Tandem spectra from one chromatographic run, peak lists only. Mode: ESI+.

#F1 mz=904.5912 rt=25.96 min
227.260 28
283.187 27
287.025 50
599.627 22
620.232 18
622.422 15
627.214 15
645.609 31
666.666 14
672.494 46
686.707 17
697.693 19
719.757 27
730.443 16
744.566 14
791.790 13
810.244 15
813.507 19
817.532 59
818.662 14
825.720 20
832.661 14
835.271 18
844.889 15
845.727 20
851.610 19
860.669 18
861.611 16
869.013 16
870.811 14
874.508 17
877.861 13
878.624 17
886.561 100
887.167 69
887.807 67

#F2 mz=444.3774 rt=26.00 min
136.074 6
137.129 9
150.111 7
163.125 7
177.169 6
193.185 6
205.111 7
206.128 5
215.260 6
218.205 6
223.215 24
224.081 17
243.254 5
246.177 8
255.247 5
257.182 10
258.271 5
276.323 5
300.341 26
318.188 8
342.330 6
345.388 40
356.421 8
365.397 8
371.369 11
381.387 14
387.051 17
388.328 60
389.384 35
399.335 15
399.974 6
409.359 8
415.282 5
426.414 100
427.332 84
435.966 24

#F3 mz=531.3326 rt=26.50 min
151.188 3
265.156 2
325.159 2
377.390 6
401.226 3
404.413 4
419.291 100
420.105 3
441.281 4
443.491 3
457.219 4
471.337 5
473.396 17
475.262 66
485.437 5
486.365 4
489.296 3
495.320 5
496.248 2
503.401 4
512.429 4
513.427 36
514.238 8

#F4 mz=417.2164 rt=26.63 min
291.206 2
305.149 4
319.112 5
361.183 100
362.294 2
363.236 9
375.174 8
399.334 13
400.309 3

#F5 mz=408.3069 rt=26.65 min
109.142 3
136.097 3
151.170 4
155.195 4
165.084 3
169.119 3
177.197 5
203.137 3
206.171 3
221.189 65
222.255 15
233.259 3
239.199 3
248.257 5
249.147 22
250.188 68
266.205 45
268.293 3
282.171 3
294.169 9
295.129 6
321.301 3
324.271 4
348.310 2
349.389 3
350.434 6
352.328 9
353.226 4
362.316 58
363.260 11
366.324 7
372.364 11
389.384 7
390.447 100
391.405 21
406.355 25

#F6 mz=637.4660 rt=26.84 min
353.224 3
502.909 9
525.155 3
581.276 75
582.260 12
620.586 3
629.090 100

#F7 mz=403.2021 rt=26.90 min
109.130 2
123.165 3
149.070 7
177.216 2
179.155 2
189.206 2
191.227 2
217.174 19
245.218 2
253.098 3
263.312 6
281.223 4
283.276 3
291.102 9
300.334 2
301.307 3
311.320 2
329.026 11
332.326 2
333.350 3
345.286 2
347.134 100
348.206 7
357.333 9
361.323 2
366.715 2
367.438 5
375.414 3
384.381 9
385.323 93
386.282 6

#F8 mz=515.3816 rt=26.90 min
95.085 4
109.101 6
123.080 3
123.117 4
137.094 5
235.164 4
260.719 2
286.154 3
291.078 9
329.139 4
347.140 32
347.290 13
354.727 2
385.192 22
403.202 68
441.254 77
443.388 7
459.265 100
501.378 2

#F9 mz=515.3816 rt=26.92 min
393.265 2
403.326 11
441.250 25
455.297 2
457.505 3
459.262 100
497.471 28
498.384 10

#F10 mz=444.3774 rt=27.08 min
136.156 5
147.136 8
165.209 5
169.168 6
175.034 10
176.919 5
195.235 6
206.211 7
211.254 7
217.231 9
221.267 5
223.201 27
224.160 21
233.179 4
234.235 5
241.226 7
278.328 6
283.248 9
299.211 12
318.293 9
321.274 12
345.269 40
352.243 4
357.349 6
361.371 6
370.427 5
371.294 18
384.387 11
388.291 37
399.466 7
412.489 6
426.500 100
427.401 90
432.261 9
435.969 13
436.847 13

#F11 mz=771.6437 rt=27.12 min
227.273 10
244.171 7
284.349 10
309.250 6
311.324 13
353.273 8
459.547 22
460.465 6
486.831 10
547.407 7
586.515 7
596.427 8
604.300 7
632.500 7
641.637 8
653.391 7
655.656 7
659.646 13
660.633 7
673.809 15
692.719 13
695.481 8
697.606 9
708.577 9
710.703 7
711.601 9
714.501 6
716.797 6
729.713 7
736.568 100
739.560 7
742.305 7
753.712 39
754.593 66
755.466 13
762.681 23

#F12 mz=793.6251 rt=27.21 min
181.128 8
221.233 11
258.768 9
266.250 10
311.351 8
337.133 16
408.290 97
424.366 9
467.370 7
545.467 7
590.565 7
593.437 11
606.589 14
607.691 17
608.649 75
609.534 10
651.538 8
652.584 11
663.511 11
706.579 7
707.836 8
714.308 8
717.591 18
730.741 8
735.748 20
737.014 11
747.778 11
749.224 8
752.852 9
758.552 11
763.361 22
774.282 7
775.622 44
776.547 38
777.610 19
793.624 100

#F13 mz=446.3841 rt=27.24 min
137.002 4
149.128 4
165.126 4
190.235 3
206.102 7
210.228 3
226.247 41
233.233 3
244.279 4
297.307 5
303.231 4
307.211 3
316.655 4
319.309 9
320.338 9
328.372 5
341.263 5
345.308 6
346.281 7
347.360 3
355.424 6
369.076 4
372.754 4
373.429 13
383.412 12
389.479 9
390.327 11
391.314 7
401.351 14
410.415 5
411.243 11
418.975 4
428.444 57
429.323 100
430.255 20
437.983 11

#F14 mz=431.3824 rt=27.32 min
95.083 4
109.089 3
123.146 3
131.102 4
135.125 2
147.128 2
163.213 11
173.146 28
181.160 3
191.138 7
193.225 4
198.240 6
208.198 4
209.178 10
211.247 3
226.163 6
227.166 6
228.225 25
244.125 100
272.235 3
273.272 2
311.332 4
312.297 4
343.075 3
375.260 6
386.317 5
413.418 15
414.312 3
431.380 14

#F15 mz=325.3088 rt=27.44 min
95.085 21
97.101 18
99.080 7
107.085 5
109.101 33
111.080 6
111.116 18
113.096 3
115.075 4
121.101 12
123.116 31
125.096 9
125.132 8
127.111 3
129.091 9
135.080 6
135.116 9
137.132 17
139.111 8
149.132 16
151.148 13
153.127 5
157.122 6
163.148 11
165.164 7
167.142 4
177.163 7
181.160 3
191.179 7
193.195 3
205.194 4
249.257 6
289.288 10
293.295 3
307.298 20
325.306 100

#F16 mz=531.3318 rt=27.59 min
123.065 2
377.198 6
405.377 4
419.328 100
419.984 3
446.502 14
457.331 4
471.483 2
473.481 12
475.265 56
476.486 2
485.555 4
486.454 2
487.497 3
495.557 5
496.431 3
499.454 2
513.464 40
514.407 11

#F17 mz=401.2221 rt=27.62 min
149.060 1
311.293 17
312.297 5
345.161 12
370.367 1
383.327 1
401.223 100

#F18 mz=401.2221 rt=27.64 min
149.036 3
233.076 4
275.292 2
279.278 3
289.239 3
311.302 87
312.303 33
345.194 100
346.188 9
355.359 3
365.386 4
382.445 6
383.301 32
384.282 6

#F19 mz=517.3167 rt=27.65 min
147.182 3
233.080 5
275.189 3
291.238 2
293.311 3
297.179 3
311.265 4
349.351 3
370.249 3
377.239 6
391.228 10
395.293 5
404.376 5
405.282 6
415.193 6
429.344 6
435.248 4
441.787 2
442.408 4
443.412 4
447.420 4
454.358 4
456.325 3
457.374 10
458.320 4
459.444 9
460.198 9
461.254 32
471.421 5
472.274 3
473.424 10
481.551 12
489.687 2
499.395 100
500.336 20
508.345 3

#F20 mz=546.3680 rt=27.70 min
151.188 4
177.128 4
265.095 3
278.284 4
281.863 3
292.336 3
309.302 3
319.330 3
327.265 3
336.419 3
391.465 30
397.364 3
403.387 5
427.220 6
434.450 5
435.261 3
455.393 5
458.336 5
459.324 28
467.398 3
472.425 5
483.392 8
485.818 4
487.302 14
488.462 12
490.210 16
498.566 3
500.660 5
501.475 12
502.493 5
510.409 6
511.441 15
527.549 12
528.677 74
529.447 100
537.022 4

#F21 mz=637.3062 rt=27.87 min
147.116 1
165.031 3
241.062 1
271.205 1
297.124 2
337.022 1
353.187 20
393.085 4
449.147 5
469.113 1
525.159 2
525.223 5
581.218 9
581.291 14
637.301 100

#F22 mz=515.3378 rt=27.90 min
109.101 5
123.115 2
149.060 3
176.990 2
347.139 5
347.294 3
385.192 4
403.202 22
403.305 3
441.253 39
443.389 3
459.265 100
471.287 4
472.286 6
497.316 7

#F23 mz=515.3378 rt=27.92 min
402.378 3
403.385 9
441.340 17
457.320 4
459.269 100
471.314 6
472.398 3
479.479 2
496.579 6
497.469 32
498.330 9

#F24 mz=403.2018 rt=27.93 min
109.097 3
123.128 4
149.030 7
151.149 4
177.204 3
179.204 2
189.171 5
193.177 3
217.088 25
219.145 2
221.180 4
235.107 3
245.266 5
249.264 3
263.294 7
277.266 4
281.299 5
283.283 2
291.134 4
313.351 2
329.093 9
345.103 4
346.142 6
347.148 55
348.194 4
357.398 9
361.321 3
367.358 5
375.415 2
385.339 100
386.343 4

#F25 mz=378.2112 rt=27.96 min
92.023 34
95.085 60
105.977 34
109.101 63
117.979 47
212.263 32
284.283 42
319.298 72
360.330 100
378.214 36

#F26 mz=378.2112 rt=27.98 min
97.131 10
98.927 15
111.149 7
113.130 11
115.138 10
123.070 10
139.113 6
141.104 11
142.123 4
149.149 4
157.154 4
159.112 4
212.266 4
220.112 4
238.224 4
242.089 4
248.093 10
251.259 7
252.226 13
264.160 5
279.151 4
292.225 4
293.265 4
315.275 5
318.227 7
319.261 16
320.278 6
322.290 10
331.323 4
333.400 6
334.240 4
336.204 6
342.292 11
343.324 4
360.338 94
361.294 100

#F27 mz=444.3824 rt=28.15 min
123.165 3
165.119 4
177.188 4
206.173 4
223.119 22
224.096 12
234.155 4
257.285 5
272.192 3
285.269 5
286.321 3
296.344 4
307.251 4
311.346 28
314.101 3
318.254 12
324.252 3
354.029 3
356.304 12
360.349 3
370.292 5
371.340 15
381.291 8
384.323 6
385.709 6
386.382 19
387.439 11
388.353 36
389.242 3
398.320 7
399.404 12
408.473 6
409.388 12
416.472 9
426.362 100
427.334 97

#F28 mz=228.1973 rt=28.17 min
109.117 3
129.092 2
175.179 40
193.187 90
211.174 100

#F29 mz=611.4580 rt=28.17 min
112.969 5
125.940 4
133.085 7
149.043 4
227.200 7
289.171 5
306.181 14
307.187 27
308.192 11
311.294 66
312.297 100
345.766 4
355.069 9
356.070 22
376.253 6
376.308 12
387.689 4
391.461 4
424.173 5
510.365 23
526.352 4
527.363 26
593.416 14
594.425 28

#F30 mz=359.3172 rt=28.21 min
91.054 2
95.085 3
97.101 3
102.091 4
109.101 3
111.116 2
123.116 2
135.080 5
135.116 2
149.059 5
149.095 2
149.133 2
163.074 2
173.097 3
177.090 2
177.163 2
189.126 2
191.106 100
191.177 3
205.123 4
296.329 7
297.331 2
303.076 10
341.287 5

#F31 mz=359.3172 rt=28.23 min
149.137 2
191.118 19
205.197 2
233.268 3
275.240 3
303.229 8
341.329 100
342.352 6

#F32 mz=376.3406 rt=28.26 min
110.120 9
123.121 4
157.097 3
236.245 40
237.284 4
250.161 100
251.288 5
265.169 3
293.245 13
302.137 4
313.264 4
318.329 3
319.268 5
320.289 8
321.153 63
331.229 3
341.235 7
358.340 43
359.266 68

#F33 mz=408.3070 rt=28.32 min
109.094 11
111.143 7
112.076 4
136.068 8
151.166 4
163.189 5
165.216 4
182.971 19
184.113 6
220.214 15
221.183 43
222.216 12
249.204 27
250.190 51
266.173 29
277.169 9
278.109 16
279.145 4
294.172 11
295.125 53
296.105 93
334.318 6
347.310 4
348.369 8
349.370 8
350.407 7
352.309 9
361.369 9
362.360 47
363.296 13
364.431 4
366.318 9
372.376 9
389.415 15
390.376 100
391.254 22

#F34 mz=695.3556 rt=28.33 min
102.127 100
152.092 3
152.960 2
162.092 4
163.003 2
181.084 3
184.072 8
242.923 3
263.775 2
310.309 3
311.293 26
312.297 26
336.017 2
379.759 2
465.479 2

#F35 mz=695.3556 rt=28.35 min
227.212 5
295.285 5
311.236 12
312.303 5
411.300 5
417.271 5
428.460 12
429.440 8
439.219 6
479.505 4
489.450 5
535.394 4
563.576 6
565.435 5
581.653 5
583.539 5
591.218 8
593.468 13
594.500 30
607.642 5
608.536 9
619.592 4
621.521 14
633.698 4
635.563 17
637.561 24
639.343 11
650.544 5
651.688 5
656.605 5
659.709 5
660.701 8
672.408 5
676.273 7
677.445 76
678.507 100

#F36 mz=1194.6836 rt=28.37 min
270.800 19
508.349 13
637.539 15
638.451 29
769.429 24
799.635 20
817.546 13
826.674 33
830.890 24
838.555 24
840.612 22
854.544 15
864.453 15
877.683 34
882.800 16
888.298 16
892.372 20
896.607 14
909.658 65
911.721 14
926.460 22
962.948 17
1008.657 16
1041.566 18
1049.393 16
1079.532 17
1080.725 15
1085.776 15
1093.784 19
1156.976 33
1159.302 41
1163.797 20
1175.628 50
1177.003 83
1177.795 100
1179.303 31

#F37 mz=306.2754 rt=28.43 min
100.852 3
109.101 5
112.854 3
135.081 6
137.097 3
162.101 4
166.830 4
181.925 3
245.936 3
250.063 13
256.888 3
264.050 14
288.268 6
306.278 100

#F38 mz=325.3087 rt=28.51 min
95.085 18
97.101 16
99.080 4
107.085 5
109.101 25
111.080 3
111.116 15
113.095 4
115.075 3
121.101 9
123.116 21
125.095 6
125.132 7
127.111 3
129.090 3
135.080 10
135.117 6
137.132 10
139.111 6
141.128 3
149.132 12
151.148 10
153.127 3
163.148 7
165.163 6
167.142 3
177.163 4
183.174 3
191.179 4
205.195 4
249.257 4
267.267 3
269.150 3
289.288 10
307.298 19
325.306 100

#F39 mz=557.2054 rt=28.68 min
183.234 11
255.026 2
269.158 2
325.136 3
329.339 3
340.058 12
427.192 3
431.463 2
445.268 3
457.442 3
481.347 3
483.269 4
493.391 4
494.447 2
497.338 3
499.364 7
501.333 10
510.665 3
511.451 3
521.502 4
522.529 3
525.513 3
538.570 16
539.584 55
540.281 100
549.059 10

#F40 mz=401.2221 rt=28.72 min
149.132 3
205.214 2
217.210 2
233.197 4
275.330 2
279.308 4
289.159 3
311.296 29
327.178 4
345.179 100
346.170 12
355.308 4
365.319 4
383.317 37
384.338 6

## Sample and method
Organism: Homo sapiens
MS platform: LTQ Orbitrap Velos
Study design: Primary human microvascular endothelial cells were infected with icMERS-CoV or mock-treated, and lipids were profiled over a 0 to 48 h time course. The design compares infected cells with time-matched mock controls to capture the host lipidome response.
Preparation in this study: MPLEx chloroform/methanol extraction, lipid (organic) phase analysed by LC-MS/MS on LTQ Orbitrap Velos, HSS T3 column, positive mode.
Run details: material: primary human microvascular endothelial cells; time: 12 h; extract: MPLEx chloroform phase (lipids); treatment: icMERS-CoV infection; method: lipidomics, positive mode, HSS T3 column, LTQ Orbitrap Velos
Project: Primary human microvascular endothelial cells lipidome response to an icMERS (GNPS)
